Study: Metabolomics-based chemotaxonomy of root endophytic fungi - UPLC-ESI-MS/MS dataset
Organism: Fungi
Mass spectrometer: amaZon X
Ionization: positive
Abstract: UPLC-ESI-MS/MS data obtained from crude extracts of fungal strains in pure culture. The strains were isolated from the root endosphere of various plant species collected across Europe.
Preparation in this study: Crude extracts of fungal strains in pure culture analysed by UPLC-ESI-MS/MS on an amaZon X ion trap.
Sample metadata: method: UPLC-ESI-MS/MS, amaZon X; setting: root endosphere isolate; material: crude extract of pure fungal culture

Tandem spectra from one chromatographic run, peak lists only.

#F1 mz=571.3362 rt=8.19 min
555.9652; 100
511.0297; 43
556.9928; 31
538.9875; 17
540.9626; 14
558.0427; 10
511.9845; 9
539.9366; 6
512.9632; 3
496.9914; 2

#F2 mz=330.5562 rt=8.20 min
312.3070; 100
294.2646; 27
313.3187; 21
295.3058; 7

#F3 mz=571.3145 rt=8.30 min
553.0192; 100
556.0028; 88
553.9921; 36
556.9768; 32
525.0574; 29
511.0316; 24
538.9869; 19
541.0317; 16
523.0552; 14
521.9991; 14
555.0015; 14
539.9866; 13
512.0176; 11
526.0625; 8
521.0125; 8
557.9899; 8
524.0253; 6
541.9857; 5
527.0433; 4
513.0464; 3
496.9683; 3

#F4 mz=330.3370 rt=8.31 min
310.2930; 100
312.3073; 45
311.2689; 22
294.3281; 11
313.2884; 9
275.2852; 2
295.2464; 2
293.3160; 2
109.1391; 2

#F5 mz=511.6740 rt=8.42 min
494.2581; 100
214.0810; 51
495.2406; 39
232.1059; 11
215.0948; 10
400.1118; 8
493.2808; 7
496.2736; 7
482.9916; 5
365.1945; 5
280.1830; 5
400.2886; 4
298.1461; 3
471.0012; 2

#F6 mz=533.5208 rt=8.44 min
488.2903; 100
516.2592; 72
405.2398; 65
387.2529; 47
489.2724; 28
354.3675; 24
517.2607; 22
500.2631; 13
406.2646; 10
301.1763; 9
372.2748; 9
386.2179; 9
363.1292; 9
388.2314; 9
515.0731; 8
320.1778; 8
372.8192; 6
505.3971; 5
506.3144; 5
514.2944; 5
273.8357; 4
501.2990; 4
499.9166; 4
472.1544; 4
335.1439; 4
490.2291; 4
431.0789; 3
407.2265; 3

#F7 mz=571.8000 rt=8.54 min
556.0027; 100
555.0269; 48
541.0239; 29
556.9745; 28
511.0273; 26
539.0103; 23
540.0195; 14
542.0099; 13
511.9882; 9
553.0057; 8
558.0127; 6
525.0111; 4
527.9865; 3
543.0652; 3
513.0183; 3
529.0663; 3
559.0272; 3
554.1134; 3
496.0211; 2

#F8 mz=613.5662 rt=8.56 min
596.2266; 100
568.3113; 82
485.2997; 80
467.2902; 55
569.2397; 33
597.2633; 27
407.1707; 26
486.2426; 25
468.2861; 15
466.2385; 15
362.0409; 14
570.3162; 11
399.2258; 10
382.2351; 10
552.2808; 10
390.0735; 9
381.1526; 9
354.1250; 7
595.1964; 6
307.1103; 5
469.2933; 4
567.3668; 4
594.9666; 4
279.0573; 4
355.1877; 4
486.5164; 3
552.5709; 3
400.2318; 3

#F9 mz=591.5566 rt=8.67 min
391.1406; 100
574.2638; 54
392.1496; 43
232.1126; 40
360.1831; 36
577.9244; 35
233.1687; 35
573.3076; 34
572.2961; 21
214.0772; 19
561.9679; 16
559.0284; 16
215.1292; 13
575.0691; 13
363.1125; 11
515.0182; 11
546.9894; 11
445.2387; 10
332.2257; 10
565.0084; 9
575.3187; 8
393.2163; 8
556.2039; 8
453.1899; 7
333.1580; 7
359.2549; 6
560.9808; 6
546.2982; 5

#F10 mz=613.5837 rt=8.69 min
596.2357; 100
568.3098; 84
485.2584; 69
595.2963; 40
467.2419; 40
597.2478; 31
569.2512; 31
594.3197; 17
466.2739; 16
407.1338; 16
567.1441; 14
363.0851; 14
486.2693; 13
354.1855; 10
381.2925; 9
468.2160; 9
390.0477; 8
484.2821; 7
552.2870; 7
382.2912; 7
570.2930; 7
368.3801; 6
554.9968; 6
541.0563; 6
564.9003; 6
579.1273; 5
486.4611; 5
391.1115; 5

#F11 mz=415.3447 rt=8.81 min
119.1122; 100
398.2890; 42
396.3131; 32
295.0526; 25
133.0824; 23
397.1920; 22
378.2774; 14
259.0597; 12
399.1737; 11
120.0968; 11
296.1830; 9
315.2284; 9
281.0119; 8
312.1756; 7
352.9599; 7
371.9326; 7
351.4045; 6
287.0843; 6
247.0810; 5
286.1029; 5
373.2032; 5
276.9577; 5
278.9441; 5
356.3555; 4
298.1754; 4
167.0531; 4
367.9163; 4
379.2268; 4

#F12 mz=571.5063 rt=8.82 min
555.9800; 100
555.0189; 63
556.9982; 35
541.0272; 32
538.9702; 31
511.0380; 27
553.0450; 22
539.9984; 20
512.0272; 15
542.0238; 14
554.1389; 12
525.0066; 10
552.3084; 10
557.9622; 8
521.9778; 5
543.1116; 4
523.9822; 3
523.0520; 3
527.9492; 3
538.0679; 3
546.9862; 3
444.3645; 3
521.0116; 3
526.3064; 3
544.9917; 3
513.0974; 3
496.0191; 2
526.8467; 2

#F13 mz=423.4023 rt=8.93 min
267.1440; 100
405.2557; 36
268.1534; 17
406.2368; 11
387.2176; 9
209.1362; 3
249.1476; 2
269.1732; 2

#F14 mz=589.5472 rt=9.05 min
544.3110; 100
572.2664; 95
461.2927; 82
443.2899; 57
545.2929; 33
462.2949; 27
573.2413; 23
357.2171; 15
442.3074; 14
421.2461; 11
325.1349; 11
330.2755; 11
444.3070; 10
571.3264; 8
376.1982; 8
308.0993; 7
280.0894; 7
528.3472; 6
526.3087; 5
404.2528; 5
375.2746; 5
463.2358; 5
546.3145; 4
363.1614; 4
574.2704; 4
377.2837; 4
442.4239; 3
358.2421; 3

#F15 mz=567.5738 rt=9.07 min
318.2516; 100
550.2660; 75
214.0916; 22
319.2151; 19
551.2780; 19
232.1129; 17
549.3408; 15
215.0748; 9
421.2853; 8
336.2439; 4
422.2329; 4
265.1942; 4
532.2161; 3
439.2904; 3
552.2908; 3
233.0765; 2
549.8438; 2
456.2951; 2
531.3604; 2
354.3019; 2

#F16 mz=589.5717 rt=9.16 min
544.3136; 100
461.3061; 72
572.2714; 62
443.3427; 44
545.3729; 23
573.2660; 22
462.2852; 19
442.3144; 16
357.2561; 9
444.2900; 9
330.2091; 9
308.1287; 7
571.2939; 6
376.1866; 6
421.1573; 6
358.2226; 5
528.3430; 5
325.0518; 4
546.2577; 4
375.2380; 4
527.3253; 4
325.2282; 4
403.1906; 4
363.0753; 4
546.6013; 3
377.1476; 3
526.2402; 3
445.2072; 3

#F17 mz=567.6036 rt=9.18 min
318.1960; 100
550.2345; 71
214.0685; 26
551.2462; 19
232.0978; 17
319.2288; 15
549.2913; 14
421.0354; 8
336.2361; 7
355.1644; 5
421.2646; 5
290.2065; 4
215.0574; 4
532.2482; 3
437.2262; 3
438.2085; 3
265.1511; 2
456.2908; 2
439.2990; 2
552.0468; 2
419.1827; 2

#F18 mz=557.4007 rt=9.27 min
539.0323; 100
526.0385; 38
524.9982; 37
540.0295; 30
527.0479; 7
513.0679; 6
541.0103; 6

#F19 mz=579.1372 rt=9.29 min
548.0078; 100
548.9896; 52
531.0383; 16
549.9539; 11
560.9527; 7
547.0538; 5
561.9769; 5
531.9883; 3
354.2066; 2
480.2458; 2

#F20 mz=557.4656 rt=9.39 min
539.0353; 100
525.0493; 41
526.0413; 35
540.0018; 34
287.0061; 32
273.0430; 15
541.0369; 9
527.0217; 8
513.0747; 6
272.0662; 5
259.0164; 4
542.9766; 4
514.0748; 3

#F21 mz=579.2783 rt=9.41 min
548.0013; 100
548.9640; 50
531.0012; 16
549.9925; 11
561.0106; 8
546.9884; 6
561.9565; 5
295.0423; 5
531.9891; 5
560.3387; 3
551.0146; 2

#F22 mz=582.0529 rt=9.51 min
318.2073; 100
439.2585; 52
247.0752; 52
564.2708; 41
421.2829; 25
422.2346; 16
319.2082; 15
229.1089; 12
440.2650; 11
548.9318; 10
201.1636; 9
536.3080; 9
549.9558; 8
554.3229; 7
336.3056; 6
565.2158; 6
451.2678; 6
550.9980; 5
565.4755; 5
546.3409; 4
265.2442; 4
294.9514; 3
452.2484; 3
563.8529; 3
253.1404; 3
354.2787; 3
266.2569; 3
248.1568; 3

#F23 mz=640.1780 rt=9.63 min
596.3051; 100
622.3257; 93
513.2903; 78
594.3329; 66
624.2814; 64
511.2987; 49
495.3121; 39
493.2886; 38
595.2769; 27
597.3539; 27
625.3683; 22
514.2659; 22
623.4357; 21
407.1769; 20
494.2194; 17
621.3186; 17
512.3235; 15
279.0720; 15
620.4553; 15
496.2479; 12
362.1413; 12
382.2639; 9
409.3384; 8
334.0887; 7
477.3030; 6
236.9907; 6
492.2609; 6
406.1338; 5

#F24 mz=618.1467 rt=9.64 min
601.2673; 100
600.2994; 59
602.2737; 50
232.0701; 36
261.1741; 34
529.1676; 23
599.2695; 20
317.1926; 18
471.1290; 16
201.0651; 14
386.1861; 14
388.2185; 13
473.3405; 13
401.1364; 11
583.1847; 10
335.4008; 9
262.1735; 8
454.3708; 7
283.0067; 7
299.2563; 7
214.0745; 6
402.1817; 6
360.1853; 6
488.3244; 6
434.1783; 6
378.1551; 6
215.0800; 5
465.9906; 5

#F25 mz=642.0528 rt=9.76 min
624.2896; 100
625.2781; 30
542.2825; 29
529.2448; 11
543.3329; 11
196.1354; 8
214.0830; 6
598.3076; 5
596.2473; 5
622.2521; 5
595.2606; 5
597.3079; 4
623.4473; 4
411.2243; 4
511.1994; 3
530.3112; 3
429.1355; 3
186.1221; 2
623.2159; 2
514.1381; 2
494.2629; 2
622.7251; 2

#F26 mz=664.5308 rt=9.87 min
646.2885; 100
647.2780; 37
644.3159; 31
263.0837; 13
275.2203; 11
645.3458; 11
245.0588; 10
648.2831; 10
349.2703; 9
549.2513; 9
620.2646; 6
551.2472; 5
553.1879; 5
485.2812; 5
607.3160; 5
606.3241; 4
314.0650; 4
402.2418; 4
533.2292; 3
336.1546; 3
603.1336; 3
617.2644; 3
331.2796; 3
621.3038; 3
400.2450; 3
401.2418; 3
276.2095; 2
451.2936; 2

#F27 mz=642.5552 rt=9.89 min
624.2649; 100
623.4445; 27
625.2626; 17
542.2589; 14
622.4836; 12
618.7449; 10
513.3151; 10
596.2714; 10
626.3203; 10
529.3367; 9
495.3012; 9
499.2064; 9
467.3101; 9
365.1300; 9
461.1709; 8
512.2106; 8
308.1601; 8
514.3337; 8
330.2736; 7
497.3409; 6
570.1958; 6
427.2593; 6
598.2109; 6
399.1804; 6
408.0910; 6
597.0760; 6
580.3574; 6
364.0770; 6

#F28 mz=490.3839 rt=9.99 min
472.2748; 100
454.2855; 90
473.3045; 33
455.2669; 24
436.3001; 20
437.2972; 6
456.2592; 6
474.2687; 4
316.0991; 4
256.0589; 4
292.1601; 3
248.0524; 3
298.0947; 3

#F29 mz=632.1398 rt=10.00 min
614.3049; 100
232.1087; 51
275.2760; 41
615.2706; 35
613.3174; 32
485.3035; 30
616.2802; 27
247.1052; 21
402.3045; 20
335.1880; 19
400.1726; 18
471.2264; 17
473.2047; 15
486.3066; 13
374.2865; 12
478.2557; 11
596.3833; 11
467.3046; 10
372.2739; 10
331.1777; 9
214.0209; 9
487.2946; 9
276.1433; 9
451.1753; 8
313.2520; 8
350.2221; 8
349.2569; 7
215.0207; 7

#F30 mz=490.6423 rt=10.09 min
472.2595; 100
454.2845; 73
473.2893; 30
455.2484; 27
436.2502; 17
437.2299; 5
456.3313; 5
316.1738; 4
474.3158; 4
256.0978; 4
292.1032; 4
274.0795; 3
298.1222; 2

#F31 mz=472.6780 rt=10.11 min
454.2789; 100
455.2325; 30
316.1397; 12
456.2552; 5
274.0563; 3
317.1277; 2

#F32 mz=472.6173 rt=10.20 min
454.2709; 100
455.2799; 30
316.1116; 13
456.2365; 5
358.1014; 4
274.0518; 3
342.1655; 3

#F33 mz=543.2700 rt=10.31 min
272.0404; 100
525.0590; 90
526.0540; 26
242.9893; 19
273.0155; 18
511.0084; 9
523.9811; 7
494.1447; 5
497.0235; 4
242.0003; 4
510.0200; 4
485.1480; 3
271.0771; 3
527.0596; 3
273.9878; 3
495.0871; 2
498.1031; 2

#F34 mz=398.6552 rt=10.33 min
380.3673; 100
338.3337; 86
381.3783; 18
339.2948; 15
296.3417; 9
368.3178; 5
382.3672; 3
364.2623; 3
128.0933; 3
350.2936; 2

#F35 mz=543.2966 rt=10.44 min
272.0342; 100
525.0770; 77
526.0652; 28
243.0219; 14
273.0190; 14
497.0178; 13
511.0415; 7
498.0338; 5
527.0345; 4
510.0357; 4
393.2794; 4
271.0576; 4
524.0791; 3
494.1073; 3
314.3011; 3
524.3845; 3
485.0296; 3
242.0461; 2
244.0574; 2
274.0323; 2

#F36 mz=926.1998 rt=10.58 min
612.2496; 100
613.2830; 24
499.2129; 18
399.1390; 11
584.2128; 6
500.2882; 4
386.1895; 3
416.7657; 3
445.0358; 3
445.2805; 3
417.1180; 3
427.2258; 2

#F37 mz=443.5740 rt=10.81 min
425.2777; 100
167.0550; 57
424.3860; 28
426.2666; 25
296.3648; 6
423.4386; 5
168.0678; 5
153.0419; 5
195.0686; 4
427.3495; 3
209.0774; 3
383.2451; 3
277.1791; 2
247.0985; 2
396.3611; 2

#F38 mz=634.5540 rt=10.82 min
521.2556; 100
617.3309; 94
336.1442; 55
549.3018; 38
384.2844; 31
421.1783; 26
308.1325; 25
618.3148; 24
522.2404; 22
402.2661; 18
449.2135; 16
616.4348; 14
291.2222; 12
385.2739; 12
337.1420; 11
529.2812; 10
550.2701; 10
615.2801; 9
422.2149; 9
309.1154; 9
487.2738; 8
232.1359; 8
335.1624; 7
218.0570; 7
488.3367; 6
491.3225; 6
403.2490; 5
523.1394; 4

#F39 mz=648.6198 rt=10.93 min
535.2338; 100
463.2256; 88
435.2445; 56
336.1371; 55
549.2462; 37
322.1467; 31
536.2560; 22
464.2131; 18
436.2140; 13
250.0718; 10
354.1897; 10
449.2348; 9
337.1634; 9
550.2627; 9
218.0916; 9
350.1569; 7
453.2511; 6
620.3073; 6
363.1237; 5
563.2560; 5
308.1561; 5
323.1772; 5
479.1518; 4
236.1451; 4
340.1282; 4
576.2859; 3
621.3379; 3
537.2225; 3

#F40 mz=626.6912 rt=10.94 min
196.1243; 100
214.1032; 78
513.2456; 47
598.3051; 44
413.1954; 41
385.2437; 20
514.2449; 15
210.1557; 14
186.1292; 14
197.1065; 13
414.1691; 12
314.1729; 12
597.9357; 11
599.1824; 10
215.0728; 8
608.1714; 8
427.1211; 7
431.2180; 7
485.2064; 6
430.9940; 5
526.2827; 5
384.7964; 5
386.1341; 5
428.1936; 4
232.1594; 4
599.4060; 4
527.3318; 4
498.2443; 4

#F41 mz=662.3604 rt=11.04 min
336.1531; 100
549.2401; 97
449.2487; 32
550.2302; 20
337.1164; 14
218.1349; 12
354.1703; 12
643.4158; 9
232.0420; 5
551.2917; 4
450.2576; 4
644.3633; 4
467.2568; 3
338.2202; 3
645.3655; 3
430.3397; 3
236.1217; 2
303.2524; 2

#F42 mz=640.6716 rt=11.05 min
196.1194; 100
214.1181; 41
527.2829; 37
427.2728; 27
612.3505; 14
197.1227; 14
528.2496; 11
314.1717; 9
428.2040; 8
215.1570; 7
186.0912; 7
445.2390; 3
398.7746; 3
613.2134; 3
512.3726; 2

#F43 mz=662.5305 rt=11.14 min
336.1445; 100
549.2507; 99
449.2278; 32
550.2435; 22
337.1313; 19
218.1122; 12
354.2049; 11
450.2410; 8
551.2604; 6
467.2318; 3
236.1696; 3
643.3097; 3
338.1387; 3
562.3254; 3
219.0603; 2

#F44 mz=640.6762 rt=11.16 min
196.1150; 100
214.1214; 38
527.2541; 38
427.2211; 26
612.3667; 17
528.2778; 12
314.1675; 8
197.1478; 8
186.1336; 5
444.9490; 4
445.2155; 3
529.2739; 3
428.2441; 2
315.1102; 2
215.0787; 2

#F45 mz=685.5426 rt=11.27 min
640.3047; 100
641.3087; 27
196.0970; 11
527.2478; 5
214.0902; 4
427.1912; 3
642.3074; 2
612.2809; 2

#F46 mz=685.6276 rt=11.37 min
640.3276; 100
641.2963; 28
196.1502; 15
642.3289; 6
214.1223; 6
527.2791; 5
427.2622; 4
612.3391; 2

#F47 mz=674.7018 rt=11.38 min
656.3923; 100
303.2798; 84
247.1000; 78
513.3621; 60
428.3320; 41
657.3632; 29
377.2937; 29
359.2881; 25
520.2762; 20
515.2865; 20
628.3583; 18
400.2907; 15
638.2620; 14
495.2628; 13
514.2705; 13
341.2637; 12
402.3435; 12
304.2672; 11
639.3816; 11
503.2687; 11
298.0565; 10
627.3996; 10
229.0560; 10
658.3839; 10
270.0737; 9
496.3881; 9
410.2906; 8
658.1205; 8

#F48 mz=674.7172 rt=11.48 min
656.3645; 100
303.2830; 72
247.0816; 68
428.3140; 61
513.2798; 40
514.3117; 36
495.3272; 29
359.2788; 26
657.2951; 25
400.3070; 25
515.3860; 20
377.2470; 19
304.2653; 19
402.2816; 18
658.2908; 16
520.2130; 14
430.4305; 12
640.3687; 11
563.4111; 10
342.3186; 10
341.2281; 10
378.1819; 10
427.9047; 9
655.9557; 8
270.0956; 8
521.2676; 8
298.1322; 8
229.0367; 8

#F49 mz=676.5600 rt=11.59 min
336.1652; 100
563.2812; 94
350.1723; 57
549.2672; 52
463.2498; 29
564.2365; 20
449.2510; 18
337.1843; 18
218.0856; 14
550.2599; 13
464.2450; 9
351.1807; 9
232.1428; 7
354.1559; 5
450.2158; 4
565.2028; 4
236.1449; 3
657.2679; 3
368.1910; 3
338.1906; 3
250.1866; 2
210.1551; 2
632.3667; 2

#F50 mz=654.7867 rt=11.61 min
196.1334; 100
210.1456; 66
214.1110; 54
541.2948; 47
228.1128; 26
626.2919; 21
441.2751; 20
197.1176; 13
542.2935; 10
527.2665; 10
427.2300; 8
215.1258; 7
211.2057; 6
442.2383; 6
314.1112; 6
186.1080; 5
445.0833; 5
328.1071; 4
627.3320; 4
200.0828; 4
229.1017; 3
428.1903; 3
528.2876; 3
459.0251; 3
543.3370; 2

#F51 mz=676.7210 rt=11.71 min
563.2376; 100
336.1207; 86
350.1525; 48
549.2489; 45
463.2203; 30
564.2585; 18
337.1519; 16
550.2738; 13
449.2711; 12
368.1807; 10
218.0962; 9
232.1364; 8
464.2142; 6
351.0986; 5
354.1380; 5
565.2975; 4
236.0235; 4
219.2299; 3
450.1635; 3
338.1866; 3
250.1166; 3
481.3512; 2
